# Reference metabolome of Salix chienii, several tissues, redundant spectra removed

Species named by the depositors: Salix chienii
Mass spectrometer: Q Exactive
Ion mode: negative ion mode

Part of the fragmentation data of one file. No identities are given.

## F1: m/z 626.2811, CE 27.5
LARGE [above 10% of base peak]: 61.9882
SMALL [below 10%]: 96.9600 563.2840 145.0295

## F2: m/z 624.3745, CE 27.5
LARGE [above 10% of base peak]: 61.9883

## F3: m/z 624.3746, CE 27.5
LARGE [above 10% of base peak]: 61.9882
SMALL [below 10%]: 69.6050

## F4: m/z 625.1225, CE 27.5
LARGE [above 10% of base peak]: 96.9600
SMALL [below 10%]: 78.9591 61.9882 79.9573 59.0137

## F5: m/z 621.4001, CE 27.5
LARGE [above 10% of base peak]: 59.0137 277.2167 209.1180
SMALL [below 10%]: 278.2206 227.1290 61.9881 50.9037 107.0507 163.1132

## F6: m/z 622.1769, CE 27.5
LARGE [above 10% of base peak]: 61.9882

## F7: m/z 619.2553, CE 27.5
LARGE [above 10% of base peak]: 459.1821 619.2554 533.2184 518.1954 460.1868 534.2222 473.1978 416.1644
SMALL [below 10%]: 532.2146 587.2277 474.2046 61.9882 415.1576 519.1989 503.1701 401.1389 430.1790 78.9590 167.1723 184.8870 136.9137 533.1538

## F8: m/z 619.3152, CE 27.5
LARGE [above 10% of base peak]: 96.9600
SMALL [below 10%]: 619.3165 79.9573

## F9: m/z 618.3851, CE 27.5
LARGE [above 10% of base peak]: 61.9883
SMALL [below 10%]: 78.9588 255.2327 152.9962 316.2366 399.3745 492.0830

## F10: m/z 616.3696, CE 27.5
LARGE [above 10% of base peak]: 61.9883
SMALL [below 10%]: 553.3740 255.2324 554.3746 197.1172 270.1404

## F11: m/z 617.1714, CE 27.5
LARGE [above 10% of base peak]: 315.0718 108.0216 152.0113 153.0191 109.0296
SMALL [below 10%]: 316.0752 136.9912 74.9909 71.0137 85.0295 165.0188 151.0396 163.0399 96.9600 101.0241 113.0248 319.1061

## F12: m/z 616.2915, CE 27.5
LARGE [above 10% of base peak]: 96.9600
SMALL [below 10%]: 79.9573

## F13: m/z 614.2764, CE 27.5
LARGE [above 10% of base peak]: 96.9600
SMALL [below 10%]: 79.9573

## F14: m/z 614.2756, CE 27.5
LARGE [above 10% of base peak]: 96.9600
SMALL [below 10%]: 79.9573 69.5817

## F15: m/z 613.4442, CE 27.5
LARGE [above 10% of base peak]: 295.2275 613.4438 277.2169 171.1025 317.2094
SMALL [below 10%]: 296.2301 361.1975 278.2205 318.2124 59.0135 249.2216 125.0970 151.1124 96.9595 127.1128 191.0690 259.2035 57.0343 99.0812 275.8277 299.1987 316.0733 281.9288 289.9308

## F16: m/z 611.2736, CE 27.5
LARGE [above 10% of base peak]: 96.9600
SMALL [below 10%]: 79.9573 78.9589

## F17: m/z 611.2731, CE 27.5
LARGE [above 10% of base peak]: 96.9600
SMALL [below 10%]: 79.9574 78.9589 351.0609

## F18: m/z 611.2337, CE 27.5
LARGE [above 10% of base peak]: 59.0137 341.1389 195.0660 165.0555 151.0399 193.0139 125.0244 150.0322 136.0166
SMALL [below 10%]: 149.0240 61.9882 593.1306 283.0248 389.1600 151.0038 164.0474 485.1088 326.1159 178.9985 165.0192 193.0872 57.0344 71.0138 137.0245 167.0352 161.0245 153.0193 121.0299

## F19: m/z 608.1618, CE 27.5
LARGE [above 10% of base peak]: 61.9882
SMALL [below 10%]: 69.2678

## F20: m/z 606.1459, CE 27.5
LARGE [above 10% of base peak]: 61.9883
SMALL [below 10%]: 121.0293 96.9602

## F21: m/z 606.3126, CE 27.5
LARGE [above 10% of base peak]: 61.9883
SMALL [below 10%]: 96.9600

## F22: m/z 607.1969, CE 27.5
LARGE [above 10% of base peak]: 501.1549 93.0345 395.1134 149.0243 289.0717 61.9883 109.0294 203.0712 137.0244 123.0452 502.1577
SMALL [below 10%]: 215.0707 151.0400 301.0715 125.0243 349.1083 245.0809 205.0503 147.0455 243.0654 407.1130 96.9601 161.0244 119.0500 139.0401 187.0394 80.9651 161.0605

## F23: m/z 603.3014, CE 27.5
LARGE [above 10% of base peak]: 89.0244 88.9880 60.9930
SMALL [below 10%]: 88.0040 87.0088 59.0137 82.9540 90.0278 61.9883 277.2157

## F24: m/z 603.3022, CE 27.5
LARGE [above 10% of base peak]: 88.9880 89.0244 60.9930
SMALL [below 10%]: 88.0040 96.9600 87.0088 61.9882 89.9909 88.0403 59.0135 78.9584 449.2000 137.0095 137.0233

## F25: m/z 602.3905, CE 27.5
LARGE [above 10% of base peak]: 61.9883
SMALL [below 10%]: 69.2995

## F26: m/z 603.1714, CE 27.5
LARGE [above 10% of base peak]: 75.0087
SMALL [below 10%]: 72.9929 121.0296

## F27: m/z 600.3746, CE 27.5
LARGE [above 10% of base peak]: 61.9883
SMALL [below 10%]: 70.3650

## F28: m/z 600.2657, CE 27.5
LARGE [above 10% of base peak]: 61.9882
SMALL [below 10%]: 223.0815 145.0294 438.2569

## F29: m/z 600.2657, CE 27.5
LARGE [above 10% of base peak]: 61.9882
SMALL [below 10%]: 223.0815 145.0294 438.2569

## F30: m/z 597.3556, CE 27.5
LARGE [above 10% of base peak]: 61.9883 275.9930 69.9238 539.4021 71.0138 200.1508 180.0876

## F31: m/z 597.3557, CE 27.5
LARGE [above 10% of base peak]: 70.5717 70.5754 69.7834 264.4694 551.4462 130.8542

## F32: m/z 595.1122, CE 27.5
LARGE [above 10% of base peak]: 96.9600 595.1118 79.9573 420.0877
SMALL [below 10%]: 419.0798 389.2544 115.0033 421.0931 95.9523 71.0137 371.2422 87.0084 175.0250 151.0395 59.0137 174.0163 405.0637 295.0965 535.3129 577.1008 223.0822 141.9576 310.1201

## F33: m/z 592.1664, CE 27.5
LARGE [above 10% of base peak]: 61.9882

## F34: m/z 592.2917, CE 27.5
LARGE [above 10% of base peak]: 96.9600
SMALL [below 10%]: 79.9574 78.9589

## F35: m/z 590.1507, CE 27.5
LARGE [above 10% of base peak]: 61.9883
SMALL [below 10%]: 121.0297

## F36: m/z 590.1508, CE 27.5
LARGE [above 10% of base peak]: 61.9883
SMALL [below 10%]: 96.9600

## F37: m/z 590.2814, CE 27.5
LARGE [above 10% of base peak]: 61.9883
SMALL [below 10%]: 80.9652 294.2152 96.9602

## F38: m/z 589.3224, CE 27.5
LARGE [above 10% of base peak]: 75.0086
SMALL [below 10%]: 72.9930

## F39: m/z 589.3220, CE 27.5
LARGE [above 10% of base peak]: 75.0087
SMALL [below 10%]: 72.9930

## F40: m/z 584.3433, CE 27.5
LARGE [above 10% of base peak]: 521.3476 61.9882 475.3421 522.3508 503.3373
SMALL [below 10%]: 459.3463 476.3470 504.3398 355.2990 429.3370

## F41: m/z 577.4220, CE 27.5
LARGE [above 10% of base peak]: 277.2167 577.4234
SMALL [below 10%]: 278.2197 59.0137

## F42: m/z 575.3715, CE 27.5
LARGE [above 10% of base peak]: 171.1018 446.5129 532.6837 85.1083 271.2458 73.0488

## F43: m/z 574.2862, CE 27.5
LARGE [above 10% of base peak]: 61.9882

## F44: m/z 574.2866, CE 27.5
LARGE [above 10% of base peak]: 61.9883
SMALL [below 10%]: 515.2869 59.0137

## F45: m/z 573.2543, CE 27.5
LARGE [above 10% of base peak]: 167.0347 123.0451 91.0189
SMALL [below 10%]: 96.9600 152.0114 108.0214 168.0381 65.0031 111.0087 124.0164

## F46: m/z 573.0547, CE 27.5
LARGE [above 10% of base peak]: 96.9600
SMALL [below 10%]: 79.9573

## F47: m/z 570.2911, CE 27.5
LARGE [above 10% of base peak]: 61.9882

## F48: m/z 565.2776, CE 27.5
LARGE [above 10% of base peak]: 254.8563 116.9287 137.0975 269.0716 59.0136 61.9882 96.9599 427.0558 136.8655 116.0157

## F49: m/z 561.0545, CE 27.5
LARGE [above 10% of base peak]: 96.9600
SMALL [below 10%]: 79.9573

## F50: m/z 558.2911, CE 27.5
LARGE [above 10% of base peak]: 61.9882
SMALL [below 10%]: 96.9602

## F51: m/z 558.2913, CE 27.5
LARGE [above 10% of base peak]: 61.9882
SMALL [below 10%]: 71.6248
